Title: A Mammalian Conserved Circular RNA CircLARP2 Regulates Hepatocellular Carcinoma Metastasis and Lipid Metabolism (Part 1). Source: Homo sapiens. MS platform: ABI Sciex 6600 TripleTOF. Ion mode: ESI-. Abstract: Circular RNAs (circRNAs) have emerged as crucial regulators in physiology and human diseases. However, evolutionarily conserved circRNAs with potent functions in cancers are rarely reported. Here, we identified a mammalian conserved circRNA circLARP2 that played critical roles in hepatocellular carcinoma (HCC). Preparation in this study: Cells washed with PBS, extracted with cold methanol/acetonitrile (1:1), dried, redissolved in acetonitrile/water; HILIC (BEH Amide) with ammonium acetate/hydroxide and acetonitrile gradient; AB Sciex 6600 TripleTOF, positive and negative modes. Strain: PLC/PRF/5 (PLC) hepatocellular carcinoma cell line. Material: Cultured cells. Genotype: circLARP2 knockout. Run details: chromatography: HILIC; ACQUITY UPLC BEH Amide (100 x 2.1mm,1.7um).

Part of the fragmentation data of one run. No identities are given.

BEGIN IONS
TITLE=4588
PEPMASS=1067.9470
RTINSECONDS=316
821.9991 100
904.0045 76
740.0110 65
821.0043 40
738.9947 39
986.0085 24
657.9971 19
902.9993 18
656.9991 14
574.9888 10
575.9899 9
823.0025 5
410.9812 4
END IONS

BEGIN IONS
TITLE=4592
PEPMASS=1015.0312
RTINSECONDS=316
387.0280 100
305.0262 86
469.0259 77
633.0471 67
551.0379 64
141.0162 56
715.0394 54
797.0408 40
223.0202 29
879.0375 24
961.0582 17
986.0039 14
388.0293 12
985.0026 11
820.9880 9
470.0398 9
552.0345 8
716.0617 8
END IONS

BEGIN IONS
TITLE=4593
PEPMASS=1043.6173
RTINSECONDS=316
716.0392 100
551.0280 91
715.0356 69
633.0365 68
634.0374 60
387.0252 56
552.0345 54
469.0290 50
798.0447 31
305.0237 28
797.0408 24
470.0337 19
880.0418 16
388.0293 15
879.0417 11
141.0162 10
223.0181 7
962.0603 6
END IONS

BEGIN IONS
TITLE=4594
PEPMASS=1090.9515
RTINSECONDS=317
551.0280 100
1008.9604 88
926.9706 83
387.0225 82
552.0345 81
716.0505 73
715.0281 70
469.0290 63
633.0400 62
634.0303 56
844.9630 43
305.0262 40
762.9600 34
141.0162 22
388.0293 21
798.0368 19
797.0487 17
1090.9592 16
END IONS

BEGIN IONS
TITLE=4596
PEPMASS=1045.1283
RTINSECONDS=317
717.0472 100
553.0353 55
635.0356 50
551.0313 46
716.0429 37
799.0414 33
715.0432 32
633.0365 30
552.0411 29
634.0410 22
387.0225 22
469.0259 20
881.0508 15
471.0335 14
389.0347 11
388.0238 10
470.0276 10
798.0408 9
END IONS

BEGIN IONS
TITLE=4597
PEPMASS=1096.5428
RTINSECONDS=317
387.0225 100
551.0313 86
305.0188 71
633.0330 61
469.0259 60
985.0026 39
715.0319 38
1067.0231 37
223.0160 29
141.0162 28
717.0397 24
634.0268 23
552.0246 19
716.0354 17
903.0033 17
1068.0010 16
985.9818 15
635.0320 14
END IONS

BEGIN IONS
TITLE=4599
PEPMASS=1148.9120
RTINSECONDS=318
985.0066 100
903.0072 93
821.0038 78
1067.0089 26
739.0018 23
657.0059 7
END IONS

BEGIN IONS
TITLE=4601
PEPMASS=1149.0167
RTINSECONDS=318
985.0066 100
903.0030 81
820.9998 64
1067.0181 25
739.0018 18
656.9915 6
986.0167 6
904.0082 5
1149.0007 4
END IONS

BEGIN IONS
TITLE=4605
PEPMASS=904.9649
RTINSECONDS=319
574.9917 100
656.9914 99
659.0098 86
741.0008 64
576.9948 57
492.9872 52
410.9922 47
738.9826 42
658.0002 33
575.9793 29
494.9891 27
328.9762 24
412.9944 23
411.9842 16
822.9857 16
739.9990 10
493.9892 10
696.9801 8
END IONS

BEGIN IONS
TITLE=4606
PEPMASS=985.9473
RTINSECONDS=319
740.0028 100
822.0105 68
658.0002 67
738.9941 39
656.9950 36
575.9928 22
903.9954 21
574.9917 20
820.9795 17
410.9837 13
492.9810 10
823.0220 9
740.9970 8
493.9861 7
659.0062 5
411.9927 4
903.0028 4
END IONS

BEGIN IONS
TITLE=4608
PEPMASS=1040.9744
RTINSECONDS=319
876.9719 100
794.9590 46
958.9766 37
712.9551 35
630.9590 9
712.9964 9
1040.9614 9
548.9451 6
762.9634 6
796.0172 6
END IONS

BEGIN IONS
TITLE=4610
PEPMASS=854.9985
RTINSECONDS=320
526.9833 100
444.9790 90
362.9769 76
608.9744 72
690.9761 42
630.9661 37
712.9551 28
280.9813 24
387.0222 23
305.0211 20
469.0196 8
794.9828 8
469.0409 8
141.0178 6
198.9759 6
444.0932 6
527.9708 6
548.9648 6
END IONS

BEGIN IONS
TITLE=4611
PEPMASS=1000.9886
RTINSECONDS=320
387.0250 100
633.0255 97
469.0287 94
715.0352 93
551.0277 92
797.0324 68
305.0187 65
738.9941 45
879.0536 42
961.0358 37
657.0022 36
141.0178 33
836.9637 26
821.0037 24
754.9891 21
223.0180 16
574.9951 16
918.9745 10
END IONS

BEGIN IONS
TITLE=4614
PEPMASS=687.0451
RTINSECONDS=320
141.0213 100
359.0393 54
441.0430 20
277.0409 19
410.9841 15
223.0203 14
305.0190 10
463.0262 10
492.9877 10
545.1399 10
575.9967 10
576.9920 10
658.9924 10
59.0126 8
154.9957 8
196.0574 8
411.0069 8
441.0105 8
END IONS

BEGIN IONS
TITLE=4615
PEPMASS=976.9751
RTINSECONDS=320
551.0315 100
469.0322 97
633.0332 97
387.0281 59
715.0397 48
305.0239 39
648.9921 38
649.0279 23
731.0026 19
567.0011 11
484.9992 9
634.0483 8
797.0450 8
552.0413 7
141.0179 7
223.0182 7
797.0173 6
388.0323 4
END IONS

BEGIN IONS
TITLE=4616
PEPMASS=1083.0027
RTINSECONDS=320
633.0367 100
715.0321 76
387.0171 74
551.0348 69
469.0231 60
821.0004 56
797.0450 51
902.9910 51
961.0411 50
879.0212 46
1043.0398 38
305.0190 35
738.9986 33
918.9753 31
836.9645 26
754.9705 20
223.0203 20
657.0028 13
END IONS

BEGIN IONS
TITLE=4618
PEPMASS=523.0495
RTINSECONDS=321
277.0409 100
141.0196 28
328.9842 23
195.0474 17
196.0633 17
330.9905 17
359.0393 17
410.9983 17
114.0585 11
246.9716 11
259.0263 11
278.0522 11
329.9917 11
359.0580 11
410.9755 11
59.0115 6
72.9894 6
154.9887 6
END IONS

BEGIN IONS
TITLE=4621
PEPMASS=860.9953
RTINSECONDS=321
410.9869 100
328.9868 34
492.9940 32
141.0146 18
575.0057 15
614.9885 13
305.0190 9
532.9973 8
696.9845 8
656.9884 7
614.9641 6
696.9585 6
246.9804 4
329.9891 4
450.9720 4
493.9928 4
END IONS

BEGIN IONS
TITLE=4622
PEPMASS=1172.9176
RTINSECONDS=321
1090.9689 100
1008.9653 87
926.9623 46
844.9592 17
762.9797 6
1009.9697 5
1091.9808 4
END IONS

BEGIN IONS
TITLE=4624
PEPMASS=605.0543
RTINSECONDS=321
141.0145 100
277.0571 80
410.9895 80
277.0384 60
359.0577 60
441.0663 60
492.9999 60
598.9637 60
59.0169 40
142.0174 40
196.0671 40
222.0475 40
328.9814 40
330.9928 40
411.0209 40
411.9843 40
412.0043 40
413.0031 40
END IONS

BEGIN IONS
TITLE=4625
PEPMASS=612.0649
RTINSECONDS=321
366.0487 100
284.0517 92
141.0162 77
142.0174 31
410.9667 31
410.9924 31
118.9617 15
195.0276 15
196.0533 15
200.9769 15
202.0241 15
203.0239 15
282.9776 15
285.0520 15
305.0163 15
328.9916 15
366.0191 15
366.0756 15
END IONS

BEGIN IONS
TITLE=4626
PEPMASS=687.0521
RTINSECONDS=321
277.0407 100
359.0444 91
141.0178 66
441.0368 60
59.0093 24
284.0470 24
305.0286 24
358.9992 24
410.9867 24
523.0555 24
576.0099 24
657.9860 24
196.0533 12
223.0055 12
278.0637 12
306.0282 12
360.0409 12
366.0406 12
END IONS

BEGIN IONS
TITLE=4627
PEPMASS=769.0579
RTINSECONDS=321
141.0145 100
305.0261 27
359.0338 16
441.0221 16
656.9772 16
656.9916 16
738.9905 16
740.0184 16
741.0087 16
59.0158 11
223.0201 11
277.0407 11
306.0208 11
360.0782 11
387.0168 11
410.9867 11
411.9957 11
440.9837 11
END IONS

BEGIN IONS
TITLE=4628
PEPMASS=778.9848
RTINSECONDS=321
141.0145 100
223.0139 38
410.9895 38
532.9645 38
532.9872 38
614.9811 38
59.0136 25
492.9843 25
574.9919 25
680.9589 25
762.9676 25
328.9738 12
359.0391 12
360.0515 12
368.9660 12
368.9822 12
387.0279 12
441.0398 12
END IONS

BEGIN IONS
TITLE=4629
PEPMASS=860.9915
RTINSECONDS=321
614.9811 100
697.0026 72
223.0201 54
450.9778 54
532.9872 54
574.9851 54
141.0112 36
141.0262 36
305.0237 36
492.9905 36
328.9713 18
328.9865 18
410.9667 18
411.0009 18
452.0108 18
493.0093 18
537.0369 18
598.9465 18
END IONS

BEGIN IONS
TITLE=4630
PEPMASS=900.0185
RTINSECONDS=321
654.0200 100
490.0093 64
736.0217 53
572.0206 51
408.0153 49
572.0576 14
653.9841 14
737.0552 14
818.0193 14
818.0675 14
224.0243 10
387.0251 10
469.0228 10
614.9742 10
651.9626 10
141.0128 5
223.0159 5
305.0114 5
END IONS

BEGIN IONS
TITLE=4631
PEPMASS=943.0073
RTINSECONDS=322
778.9911 100
696.9841 79
141.0145 70
305.0261 55
387.0196 33
697.0175 33
820.9919 27
223.0159 20
452.0108 20
532.9840 20
614.9707 20
656.9988 20
762.9637 20
778.9676 20
861.0085 20
59.0125 13
469.0289 13
490.0280 13
END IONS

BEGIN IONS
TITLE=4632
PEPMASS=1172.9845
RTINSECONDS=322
1008.9601 100
1090.9775 90
1172.9824 57
926.9447 45
844.9546 16
1009.9736 8
1091.9617 7
1010.0004 6
141.0128 5
762.9482 5
END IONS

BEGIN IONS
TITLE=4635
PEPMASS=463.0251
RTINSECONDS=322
216.9990 100
135.0307 49
217.0322 10
59.0169 7
217.0487 5
218.0062 5
239.0120 5
END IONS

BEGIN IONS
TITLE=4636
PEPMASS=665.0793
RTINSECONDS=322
359.0444 100
217.0032 53
141.0145 29
305.0237 23
441.0486 23
173.0603 17
277.0384 17
135.0275 11
141.0278 11
217.0342 11
223.0222 11
255.0612 11
319.0090 11
523.0427 11
255.0366 6
337.0534 6
360.0302 6
387.0196 6
END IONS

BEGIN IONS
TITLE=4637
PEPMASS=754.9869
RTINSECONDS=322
410.9895 100
387.0224 82
305.0212 66
469.0319 31
141.0162 26
492.9843 26
574.9952 26
328.9814 21
551.0179 21
223.0097 16
223.0264 16
345.0117 16
441.0339 16
449.0522 16
359.0444 11
448.0463 11
493.0155 11
531.0686 11
END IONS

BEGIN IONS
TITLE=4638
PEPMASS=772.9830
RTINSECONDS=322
362.9770 100
444.9821 64
526.9673 56
280.9767 50
305.0261 26
608.9745 18
387.0279 16
116.9701 12
141.0145 9
198.9740 9
223.0159 9
328.9891 9
410.9810 9
551.0179 9
630.9734 9
363.9843 6
387.0058 6
445.0888 6
END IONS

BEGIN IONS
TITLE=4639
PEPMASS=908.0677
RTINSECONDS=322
280.9791 100
305.0237 97
580.0570 85
876.9722 77
141.0162 62
416.0470 62
223.0139 46
387.0168 46
469.0197 46
498.0451 46
551.0411 46
662.0616 46
334.0471 31
362.9743 31
416.0642 31
499.0460 31
526.9545 31
581.0389 31
END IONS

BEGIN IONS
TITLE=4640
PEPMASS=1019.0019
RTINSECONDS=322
690.9985 100
608.9919 70
772.9906 49
526.9802 44
876.9763 32
794.9672 28
444.9792 22
854.9911 21
387.0279 19
958.9943 17
551.0378 14
362.9770 14
712.9816 13
305.0188 7
469.0228 7
633.0222 7
712.9517 7
715.0355 7
END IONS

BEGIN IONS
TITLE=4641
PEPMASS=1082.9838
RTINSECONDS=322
820.9959 100
903.0073 75
715.0355 67
739.0096 66
633.0258 49
836.9924 48
918.9705 43
657.0132 43
754.9739 42
387.0279 27
469.0167 27
797.0327 26
985.0023 26
633.0505 19
656.9916 19
836.9355 19
879.0457 19
919.0387 19
END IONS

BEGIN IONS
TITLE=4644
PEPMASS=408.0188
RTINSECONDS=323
283.0107 100
326.0140 33
261.0224 15
163.0466 10
78.9576 5
94.0276 5
96.0123 5
118.9525 5
135.0520 5
145.0357 5
164.0619 5
192.9942 5
END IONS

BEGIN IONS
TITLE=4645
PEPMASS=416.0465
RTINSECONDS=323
170.0421 100
88.0410 98
59.0126 45
89.0220 45
141.0145 30
163.0448 30
171.0220 30
283.0084 30
326.0115 30
171.0367 15
END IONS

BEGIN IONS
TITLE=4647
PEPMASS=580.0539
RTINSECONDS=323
141.0162 100
171.0257 89
170.0403 74
59.0126 30
89.0234 30
252.0408 30
305.0139 30
334.0548 30
88.0384 15
198.9720 15
223.0181 15
277.0361 15
280.9791 15
305.0237 15
328.9815 15
359.0498 15
362.9798 15
411.9872 15
END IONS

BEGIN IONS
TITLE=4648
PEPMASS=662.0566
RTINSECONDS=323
305.0213 100
170.0458 80
171.0202 80
141.0162 60
223.0202 60
334.0497 60
335.0340 60
416.0529 60
252.0519 40
305.0360 40
526.9739 40
142.0175 20
253.0277 20
318.9940 20
328.9764 20
334.0189 20
335.0160 20
362.9664 20
END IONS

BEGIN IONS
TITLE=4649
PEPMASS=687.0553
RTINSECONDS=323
141.0145 100
359.0365 100
359.0551 100
118.9648 67
223.0202 67
277.0338 67
305.0262 67
410.9782 67
441.0487 67
442.0674 67
463.0229 67
658.0042 67
59.0158 33
141.0212 33
143.0239 33
196.0612 33
246.9737 33
260.9452 33
END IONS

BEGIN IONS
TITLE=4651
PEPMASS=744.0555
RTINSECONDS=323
141.0212 100
416.0500 97
305.0188 37
305.0262 37
334.0471 37
223.0244 25
252.0475 25
335.0314 25
387.0169 25
712.9593 25
59.0115 12
170.0421 12
328.9892 12
334.0291 12
410.9811 12
416.0786 12
417.0365 12
444.9674 12
END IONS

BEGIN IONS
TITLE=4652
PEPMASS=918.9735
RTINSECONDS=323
738.9945 100
656.9953 76
574.9752 45
410.9782 43
754.9741 42
469.0320 39
387.0280 39
305.0213 38
672.9636 32
551.0214 26
633.0400 26
141.0145 21
492.9626 21
492.9844 21
590.9610 21
715.0431 21
551.0511 16
797.0289 16
END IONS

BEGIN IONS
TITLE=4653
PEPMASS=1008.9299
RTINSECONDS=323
844.9589 100
762.9600 94
926.9662 66
680.9628 33
1008.9425 12
387.0252 8
845.9680 8
598.9536 7
141.0162 5
469.0259 5
927.9419 5
305.0237 4
387.0059 4
551.0412 4
633.0082 4
715.0243 4
754.9895 4
763.9539 4
END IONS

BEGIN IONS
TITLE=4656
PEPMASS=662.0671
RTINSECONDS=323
141.0212 100
59.0158 13
141.0329 13
170.0385 10
305.0237 10
334.0548 10
171.0275 7
223.0181 7
252.0452 7
335.0314 7
416.0471 7
END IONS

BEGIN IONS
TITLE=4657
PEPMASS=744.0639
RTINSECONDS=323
334.0497 100
305.0336 80
141.0162 78
416.0500 77
305.0237 75
387.0252 73
223.0202 41
335.0392 41
171.0257 30
252.0452 30
608.9851 30
59.0147 20
170.0440 20
253.0233 20
498.0453 20
499.0429 20
712.9743 20
252.0586 10
END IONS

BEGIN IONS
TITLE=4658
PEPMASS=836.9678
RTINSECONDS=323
574.9886 100
410.9868 98
492.9906 64
656.9881 55
387.0308 21
469.0259 17
305.0237 17
551.0313 16
141.0145 15
223.0160 15
508.9607 15
590.9576 15
633.0330 15
672.9709 15
328.9815 12
715.0319 12
738.9945 12
613.0663 9
END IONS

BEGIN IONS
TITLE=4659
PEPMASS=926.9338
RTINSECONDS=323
762.9561 100
680.9518 86
844.9589 51
598.9536 38
516.9708 8
763.9500 7
845.9476 7
141.0212 6
387.0225 6
633.0223 6
305.0237 4
410.9839 4
434.9614 4
551.0280 4
574.9886 4
681.9678 4
END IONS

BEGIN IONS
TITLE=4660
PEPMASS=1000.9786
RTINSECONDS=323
738.9868 100
657.0061 65
754.9741 43
836.9722 42
821.0041 40
551.0280 38
633.0436 36
574.9886 34
469.0198 31
387.0225 28
715.0206 26
879.0417 26
797.0249 23
305.0262 23
902.9949 21
672.9745 16
961.0320 13
918.9579 13
END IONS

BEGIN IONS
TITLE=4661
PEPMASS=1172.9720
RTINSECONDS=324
1008.9604 100
1090.9637 93
1172.9827 66
926.9492 39
844.9507 19
1009.9604 8
1091.9944 6
1091.9525 4
141.0179 4
END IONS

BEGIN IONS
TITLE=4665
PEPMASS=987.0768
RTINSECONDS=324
740.9958 100
823.0005 74
659.0016 53
657.9956 30
905.0040 29
762.9390 28
740.0017 27
656.9868 26
576.9973 25
738.9891 24
926.9686 23
844.9652 21
820.9782 20
778.9857 18
822.0012 16
861.0069 13
410.9831 12
680.9430 11
END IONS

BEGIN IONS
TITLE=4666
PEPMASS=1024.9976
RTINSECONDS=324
778.9818 100
860.9987 61
696.9827 54
387.0216 46
860.9739 44
942.9946 37
844.9571 31
926.9686 31
141.0176 25
305.0231 25
680.9576 25
822.9965 25
926.9515 25
942.9298 25
223.0260 19
614.9730 19
738.9738 19
740.9920 19
END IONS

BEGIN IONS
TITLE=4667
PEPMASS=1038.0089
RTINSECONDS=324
141.0192 100
387.0189 56
305.0231 48
223.0113 35
59.0135 18
469.0249 18
792.0051 18
945.9526 18
955.9924 18
410.9916 9
627.0077 9
628.0179 9
633.0316 9
696.9790 9
709.0051 9
710.0156 9
861.0193 9
873.9771 9
END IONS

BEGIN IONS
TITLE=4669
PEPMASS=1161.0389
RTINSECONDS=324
1040.9916 100
305.0255 76
387.0189 66
141.0192 60
958.9533 41
48.0375 32
61.9927 32
223.0197 32
876.9497 32
959.0012 32
48.0570 24
469.0249 24
551.0169 24
876.9872 24
936.9504 24
47.9548 16
48.0297 16
794.9776 16
END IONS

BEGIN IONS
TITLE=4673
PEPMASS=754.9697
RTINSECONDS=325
410.9859 100
328.9808 39
492.9803 31
574.9908 15
574.9537 12
141.0142 10
305.0206 10
426.9535 10
387.0272 7
411.9835 7
345.0111 5
387.0051 5
387.0438 5
427.0260 5
449.0483 5
449.0662 5
590.9700 5
END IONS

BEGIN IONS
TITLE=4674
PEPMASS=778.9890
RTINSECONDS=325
410.9774 100
532.9765 77
614.9939 76
141.0176 64
450.9769 39
492.9834 34
328.9808 27
368.9707 21
574.9807 21
223.0176 14
387.0382 14
516.9537 14
696.9790 14
762.9623 14
614.9417 14
59.0124 7
328.9961 7
345.0059 7
END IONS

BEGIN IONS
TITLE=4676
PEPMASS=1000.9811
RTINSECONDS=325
738.9968 100
821.0064 56
656.9976 50
754.9570 44
836.9868 35
574.9840 28
918.9858 15
672.9731 15
715.0341 14
903.0014 14
551.0269 11
633.0245 11
387.0078 10
469.0402 10
492.9865 10
598.9454 10
739.9749 10
410.9716 8
END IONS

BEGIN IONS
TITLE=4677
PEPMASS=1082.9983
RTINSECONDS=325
820.9984 100
739.0005 92
903.0098 68
918.9773 58
836.9745 39
1000.9893 30
754.9686 26
633.0352 24
985.0005 20
469.0371 16
656.9688 15
387.0161 14
715.0190 14
797.0192 14
879.0523 14
1000.9537 14
305.0206 11
551.0269 11
END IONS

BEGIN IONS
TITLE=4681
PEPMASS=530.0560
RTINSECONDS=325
284.0424 100
202.0522 34
328.9944 34
366.0355 22
410.9784 22
118.9709 11
201.0268 11
202.0242 11
203.0240 11
285.0522 11
328.9663 11
366.0247 11
END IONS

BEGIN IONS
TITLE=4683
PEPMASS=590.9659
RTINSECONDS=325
141.0146 100
305.0239 39
223.0161 39
263.0126 37
328.9816 27
345.0172 24
59.0126 11
246.9826 11
410.9727 7
181.0019 5
181.0132 5
284.0495 5
387.0281 5
END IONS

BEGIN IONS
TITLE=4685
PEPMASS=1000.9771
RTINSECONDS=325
739.0024 100
657.0064 46
821.0085 46
836.9888 40
574.9956 37
754.9898 35
820.9601 17
410.9812 15
672.9675 15
305.0239 12
902.9910 12
918.9498 12
328.9714 9
492.9908 9
551.0348 9
141.0112 6
223.0161 6
345.0093 6
END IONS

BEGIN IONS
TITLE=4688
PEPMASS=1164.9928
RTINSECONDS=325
1000.9784 100
903.0248 89
820.9964 54
918.9924 53
984.9853 48
1067.0143 42
1082.9729 36
739.0062 25
836.9969 20
985.0515 19
141.0146 15
387.0309 15
738.9756 15
918.9285 15
1083.0424 15
469.0291 12
551.0249 12
633.0190 12
END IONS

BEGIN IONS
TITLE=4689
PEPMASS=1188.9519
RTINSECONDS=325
1188.9518 100
1106.9366 77
1024.9441 59
1090.9596 48
1008.9474 46
1024.9126 42
1008.9786 39
844.9714 29
926.9538 23
1024.9801 23
387.0171 17
387.0392 17
844.9877 17
860.9431 17
942.9408 17
985.0118 17
141.0112 12
305.0140 12
END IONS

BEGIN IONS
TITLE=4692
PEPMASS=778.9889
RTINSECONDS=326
141.0179 100
532.9908 23
410.9955 18
614.9815 16
450.9840 13
368.9770 10
574.9753 10
615.0094 10
492.9877 8
59.0126 6
328.9791 6
575.0023 6
696.9993 6
END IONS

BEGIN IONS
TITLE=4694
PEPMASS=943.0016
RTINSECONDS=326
696.9808 100
778.9955 74
778.9681 52
656.9884 51
614.9919 50
141.0163 44
223.0182 30
305.0214 30
861.0090 30
59.0158 23
387.0337 23
574.9855 23
575.0125 23
762.9409 23
860.9472 23
410.9841 15
410.9983 15
469.0231 15
END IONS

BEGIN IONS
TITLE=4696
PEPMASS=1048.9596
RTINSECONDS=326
966.9788 100
884.9510 65
802.9429 49
966.9482 49
141.0129 33
387.0254 33
861.0173 33
966.8739 33
1048.9521 33
59.0104 16
305.0165 16
633.0190 16
720.9244 16
721.0942 16
743.0646 16
778.9720 16
844.9551 16
868.9352 16
END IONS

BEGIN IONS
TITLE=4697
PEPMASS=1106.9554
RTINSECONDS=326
926.9709 100
1024.9351 93
942.9581 89
943.0012 82
305.0190 71
1008.9608 66
778.9759 54
844.9633 54
762.9603 44
860.9926 44
1024.9756 44
387.0088 33
469.0291 33
551.0381 33
860.9059 33
860.9348 33
1008.9340 33
1025.0206 33
END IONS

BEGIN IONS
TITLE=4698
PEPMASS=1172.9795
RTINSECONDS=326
1090.9735 100
1008.9741 91
926.9709 44
844.9714 18
141.0163 10
762.9448 7
1091.9901 7
1009.9921 6
END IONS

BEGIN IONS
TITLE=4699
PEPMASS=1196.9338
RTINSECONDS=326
1114.9313 100
1196.9353 82
1032.9354 78
1032.9083 37
1090.9828 22
141.0163 18
926.9623 18
950.9227 18
926.9880 13
1008.9429 13
1032.8767 13
844.9469 9
868.9477 9
950.9791 9
1008.9161 9
1009.0143 9
1032.8452 9
1032.9896 9
END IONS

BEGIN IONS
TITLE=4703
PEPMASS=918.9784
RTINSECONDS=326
656.9989 100
738.9983 98
574.9987 68
492.9875 39
754.9740 32
410.9896 32
672.9927 26
590.9678 14
821.0001 14
305.0262 10
141.0179 8
387.0169 8
469.0290 8
836.9641 8
328.9892 6
551.0312 6
590.9473 6
633.0259 6
END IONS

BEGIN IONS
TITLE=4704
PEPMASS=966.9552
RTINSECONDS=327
657.0025 100
141.0162 60
884.9590 38
720.9619 29
738.9944 29
743.0681 29
802.9545 29
884.9297 29
59.0136 19
410.9782 19
492.9750 19
574.9785 19
575.0122 19
579.0558 19
638.9294 19
672.9708 19
680.9481 19
739.0403 19
END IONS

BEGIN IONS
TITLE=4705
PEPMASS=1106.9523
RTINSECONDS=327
942.9792 100
1024.9392 99
1008.9648 90
942.9404 88
926.9876 77
860.9509 73
844.9506 58
1024.9707 44
305.0213 33
387.0252 33
762.9445 33
860.9880 33
943.0095 33
141.0145 25
223.0118 25
762.9600 25
778.9795 25
860.9221 25
END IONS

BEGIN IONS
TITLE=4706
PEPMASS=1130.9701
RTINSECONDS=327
966.9609 100
1048.9471 97
141.0195 85
1048.9016 85
1048.9835 85
884.9214 51
966.9259 51
59.0126 34
223.0202 34
305.0139 34
387.0114 34
868.9142 34
884.9673 34
961.0233 34
967.0264 34
1008.9246 34
1008.9559 34
1032.9170 34
END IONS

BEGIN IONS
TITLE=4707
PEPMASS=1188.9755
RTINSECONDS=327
1090.9777 100
1024.9482 72
1106.9736 68
1008.9603 63
926.9534 31
942.9318 25
141.0128 19
387.0335 19
844.9792 19
469.0229 12
680.9444 12
762.9445 12
844.9425 12
942.9706 12
942.9965 12
1009.9336 12
1025.0201 12
223.0244 6
END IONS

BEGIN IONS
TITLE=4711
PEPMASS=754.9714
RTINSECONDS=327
410.9839 100
492.9937 43
328.9789 20
574.9852 15
590.9438 8
305.0115 6
368.9796 6
END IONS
